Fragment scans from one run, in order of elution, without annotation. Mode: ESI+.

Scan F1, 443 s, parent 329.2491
strong (>30%): 95.0876 96.9975 98.9865 107.0895 109.0663 111.0502 145.0393 149.0684 177.0882 209.1183 214.1128 282.1053 312.3302 329.2466

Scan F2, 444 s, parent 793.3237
strong (>30%): 793.3245
medium (5-30%): 183.1519 201.1241 211.1421 217.0813 245.1333 277.1151 329.0967 347.1562 351.0844 465.2319 466.2323 594.2682 680.2987

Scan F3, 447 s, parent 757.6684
strong (>30%): 176.0378 201.1231 229.1177 247.0758 264.1014 375.1313 490.1618
medium (5-30%): 129.1029 147.1127 199.1835 200.1016 244.0920 342.2049 491.1620

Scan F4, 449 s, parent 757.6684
strong (>30%): 176.0388 201.1229 229.1167 244.0914 247.0763 264.1017 284.1605 375.1318 490.1612
medium (5-30%): 129.1058 199.1804 472.1515 473.1348 603.2482

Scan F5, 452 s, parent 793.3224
strong (>30%): 793.3233
medium (5-30%): 163.1104 253.1305 253.1521 285.1755 343.1208 383.2213 465.2306 466.2434 490.1579 535.2369 594.2704 595.2830 678.3203

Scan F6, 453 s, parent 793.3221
strong (>30%): 793.3260
medium (5-30%): 140.0659 184.0716 233.1071 247.0413 351.0735 352.1401 437.1977 457.0125 465.2411 562.5447 594.2919 595.2722 678.2963

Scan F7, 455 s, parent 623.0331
strong (>30%): 477.9888 540.0065 623.0320
medium (5-30%): 289.9457 331.9531 351.9605 393.9703 413.9770 415.9716 455.9868 457.9840 475.9922 541.0093 558.0162

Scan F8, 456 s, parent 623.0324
strong (>30%): 477.9881 540.0059 623.0318
medium (5-30%): 289.9423 331.9547 351.9601 393.9706 413.9789 415.9717 455.9870 457.9824 475.9944 541.0049 558.0191

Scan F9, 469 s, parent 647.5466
strong (>30%): 158.9781 174.9725
medium (5-30%): 160.9771 176.9849 192.9824 195.0505 211.0473 321.2370 335.2233 337.2253 395.2637 396.2644 411.2537 647.5428

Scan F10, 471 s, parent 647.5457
strong (>30%): 158.9785 174.9735 321.2390
medium (5-30%): 142.9825 159.9743 192.9823 199.0479 335.2190 337.2357 348.1442 377.2494 395.2665 396.2670 647.5414

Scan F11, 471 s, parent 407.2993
strong (>30%): 171.0137
medium (5-30%): 132.0918 137.0126 153.0032 155.0173 172.0160 172.1421 173.0190 213.1369 224.1268 235.1347 362.1617 405.2237 405.2615

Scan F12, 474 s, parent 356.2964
strong (>30%): 101.0440 115.0606 119.0536 133.0673 137.0635 147.0847 149.0641 151.0785
medium (5-30%): 96.9960 103.0205 161.0987 165.0941 315.2680 333.2779

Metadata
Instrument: maXis
Method: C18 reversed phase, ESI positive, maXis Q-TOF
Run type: blank
Study: C.acnes and S.aureus BHI coculture Pos XAD
